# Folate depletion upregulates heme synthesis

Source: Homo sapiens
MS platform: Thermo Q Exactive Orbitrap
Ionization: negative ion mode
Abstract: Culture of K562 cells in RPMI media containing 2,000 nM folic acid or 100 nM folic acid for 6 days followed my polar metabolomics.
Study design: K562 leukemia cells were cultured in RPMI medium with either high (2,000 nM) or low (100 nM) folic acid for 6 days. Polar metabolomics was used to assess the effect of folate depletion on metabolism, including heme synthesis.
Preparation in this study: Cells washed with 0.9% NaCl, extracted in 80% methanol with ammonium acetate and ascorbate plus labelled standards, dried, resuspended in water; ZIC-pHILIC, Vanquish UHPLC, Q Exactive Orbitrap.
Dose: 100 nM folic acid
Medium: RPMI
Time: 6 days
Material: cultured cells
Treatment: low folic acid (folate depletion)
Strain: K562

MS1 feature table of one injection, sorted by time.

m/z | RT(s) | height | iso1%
154.947 | 628 | 1.2e5 | -
124.004 | 628 | 1.1e5 | -
150.020 | 630 | 6.5e5 | 7
228.051 | 630 | 5.8e5 | 9
100.985 | 630 | 1.9e5 | -
253.035 | 630 | 1.5e5 | -
123.009 | 630 | 1.4e5 | -
155.994 | 630 | 9.9e4 | -
138.020 | 630 | 9.9e4 | -
303.013 | 630 | 9.5e4 | -
390.104 | 630 | 8.9e4 | -
261.072 | 630 | 8.4e4 | -
190.036 | 630 | 8.0e4 | -
161.994 | 630 | 7.8e4 | -
189.023 | 630 | 7.2e4 | -
259.045 | 631 | 9.1e4 | 7
329.062 | 631 | 8.2e4 | -
124.988 | 632 | 5.9e5 | 8
144.030 | 632 | 5.3e5 | -
100.040 | 632 | 2.4e5 | -
232.046 | 632 | 1.8e5 | -
334.078 | 632 | 1.1e5 | -
262.056 | 632 | 8.7e4 | -
74.994 | 632 | 8.6e4 | -
386.073 | 633 | 1.9e5 | 15
141.030 | 634 | 2.9e5 | -
194.997 | 634 | 2.5e5 | -
308.062 | 634 | 2.5e5 | -
507.076 | 634 | 1.6e5 | 22
378.068 | 634 | 1.4e5 | 15
265.056 | 634 | 1.3e5 | -
312.036 | 634 | 1.1e5 | -
111.020 | 634 | 8.9e4 | -
200.020 | 634 | 7.2e4 | -
436.050 | 636 | 8.6e4 | -
407.024 | 636 | 7.2e4 | -
354.010 | 637 | 8.7e4 | -
437.034 | 638 | 1.4e5 | -
466.060 | 638 | 1.1e5 | -
490.064 | 638 | 9.5e4 | -
237.988 | 638 | 7.4e4 | -
134.046 | 641 | 7.4e5 | -
304.007 | 641 | 4.7e5 | -
103.051 | 641 | 2.3e5 | -
316.937 | 641 | 2.0e5 | -
198.986 | 641 | 1.7e5 | -
175.036 | 641 | 1.5e5 | -
296.963 | 641 | 1.3e5 | -
367.052 | 641 | 1.1e5 | -
480.982 | 641 | 1.1e5 | 22
136.949 | 641 | 8.2e4 | -
195.986 | 641 | 7.2e4 | -
370.089 | 642 | 8.6e4 | -
163.025 | 643 | 4.7e5 | -
325.989 | 643 | 1.7e5 | -
384.042 | 643 | 1.6e5 | -
118.951 | 643 | 9.2e4 | -
391.031 | 645 | 7.6e5 | -
314.905 | 645 | 2.1e5 | -
453.011 | 645 | 2.0e5 | 16
379.032 | 645 | 1.9e5 | -
299.052 | 645 | 1.7e5 | -
371.017 | 645 | 1.5e5 | -
396.971 | 645 | 1.4e5 | 20
611.146 | 645 | 1.0e5 | 22
280.977 | 645 | 9.5e4 | -
298.926 | 645 | 8.4e4 | -
72.993 | 645 | 8.4e4 | -
255.986 | 645 | 8.3e4 | -
274.025 | 646 | 1.3e5 | -
224.978 | 646 | 8.4e4 | -
279.053 | 647 | 7.2e5 | -
275.021 | 647 | 7.1e5 | -
311.052 | 647 | 4.0e5 | 19
273.025 | 647 | 3.5e5 | -
350.054 | 647 | 3.1e5 | 20
276.041 | 647 | 3.0e5 | -
247.026 | 647 | 2.8e5 | -
193.035 | 647 | 2.7e5 | -
347.042 | 647 | 2.4e5 | -
355.015 | 647 | 2.0e5 | -
249.042 | 647 | 2.0e5 | -
327.028 | 647 | 1.7e5 | -
522.054 | 647 | 1.6e5 | 17
477.033 | 647 | 1.4e5 | -
370.042 | 647 | 1.4e5 | -
327.036 | 647 | 1.3e5 | -
335.043 | 647 | 1.3e5 | -
536.069 | 647 | 1.1e5 | -
427.033 | 647 | 1.0e5 | -
170.993 | 647 | 9.9e4 | -
340.031 | 647 | 9.2e4 | -
378.048 | 647 | 9.1e4 | -
236.988 | 647 | 9.0e4 | -
409.022 | 647 | 8.0e4 | -
352.982 | 647 | 7.6e4 | -
463.053 | 647 | 7.3e4 | -
285.026 | 647 | 7.3e4 | -
299.041 | 648 | 4.5e5 | 17
291.016 | 648 | 2.2e5 | -
445.026 | 648 | 1.2e5 | -
386.054 | 648 | 1.2e5 | 35
425.073 | 648 | 1.2e5 | -
282.967 | 648 | 1.2e5 | -
335.062 | 648 | 9.9e4 | -
376.029 | 648 | 7.5e4 | -
321.063 | 649 | 5.6e5 | 16
221.060 | 649 | 5.1e5 | -
146.046 | 649 | 4.9e5 | -
173.009 | 649 | 4.6e5 | -
186.004 | 649 | 4.4e5 | -
313.020 | 649 | 3.4e5 | 20
216.928 | 649 | 3.2e5 | -
107.023 | 649 | 3.0e5 | -
349.041 | 649 | 2.7e5 | -
174.041 | 649 | 2.4e5 | -
192.051 | 649 | 2.4e5 | -
236.041 | 649 | 2.2e5 | -
429.047 | 649 | 2.1e5 | -
350.072 | 649 | 2.0e5 | -
105.015 | 649 | 2.0e5 | -
145.062 | 649 | 1.9e5 | -
293.051 | 649 | 1.8e5 | -
105.022 | 649 | 1.8e5 | -
105.023 | 649 | 1.7e5 | -
347.002 | 649 | 1.6e5 | -
288.036 | 649 | 1.5e5 | -
358.041 | 649 | 1.3e5 | -
300.036 | 649 | 1.3e5 | -
255.051 | 649 | 1.1e5 | -
263.040 | 649 | 1.1e5 | -
336.887 | 649 | 9.9e4 | -
504.043 | 649 | 9.7e4 | -
292.923 | 649 | 8.9e4 | -
198.918 | 649 | 8.1e4 | -
408.078 | 649 | 7.8e4 | -
385.042 | 649 | 7.8e4 | -
381.084 | 649 | 7.2e4 | -
299.015 | 650 | 4.3e5 | -
282.025 | 650 | 3.8e5 | -
507.043 | 650 | 3.2e5 | -
293.068 | 650 | 3.1e5 | -
496.057 | 650 | 1.7e5 | -
323.079 | 650 | 1.6e5 | -
305.051 | 650 | 1.5e5 | -
424.090 | 650 | 1.3e5 | -
201.038 | 651 | 7.1e5 | -
291.035 | 651 | 6.7e5 | 11
306.046 | 651 | 5.4e5 | -
285.019 | 651 | 4.6e5 | 12
141.019 | 651 | 3.8e5 | -
154.014 | 651 | 3.6e5 | -
509.095 | 651 | 3.3e5 | -
174.947 | 651 | 3.2e5 | -
394.080 | 651 | 3.0e5 | -
87.009 | 651 | 2.9e5 | -
159.030 | 651 | 2.7e5 | -
272.041 | 651 | 2.5e5 | -
254.913 | 651 | 2.3e5 | -
278.051 | 651 | 2.2e5 | -
432.095 | 651 | 2.2e5 | -
245.030 | 651 | 2.2e5 | -
317.062 | 651 | 2.1e5 | -
366.109 | 651 | 1.9e5 | -
356.999 | 651 | 1.9e5 | -
226.035 | 651 | 1.8e5 | -
275.040 | 651 | 1.7e5 | -
268.018 | 651 | 1.5e5 | -
397.063 | 651 | 1.5e5 | -
351.074 | 651 | 1.5e5 | -
416.024 | 651 | 1.5e5 | -
177.040 | 651 | 1.3e5 | -
162.041 | 651 | 1.2e5 | -
154.998 | 651 | 1.2e5 | -
524.106 | 651 | 1.1e5 | -
205.052 | 651 | 1.1e5 | -
379.069 | 651 | 1.1e5 | -
369.057 | 651 | 1.1e5 | -
264.072 | 651 | 1.0e5 | -
139.015 | 651 | 1.0e5 | -
158.925 | 651 | 9.8e4 | -
387.010 | 651 | 9.8e4 | -
334.041 | 651 | 9.6e4 | -
256.046 | 651 | 9.5e4 | -
328.031 | 651 | 9.4e4 | -
140.035 | 651 | 9.2e4 | -
261.072 | 651 | 8.2e4 | -
506.044 | 651 | 8.0e4 | -
329.062 | 651 | 7.9e4 | -
319.031 | 651 | 7.7e4 | -
346.041 | 653 | 2.2e5 | -
284.022 | 653 | 1.2e5 | -
273.073 | 653 | 1.1e5 | -
361.089 | 653 | 8.5e4 | -
393.083 | 653 | 8.1e4 | -
353.036 | 654 | 7.2e5 | 13
353.507 | 654 | 5.5e5 | 35
125.024 | 654 | 5.0e5 | -
146.009 | 654 | 5.0e5 | -
625.935 | 654 | 4.2e5 | -
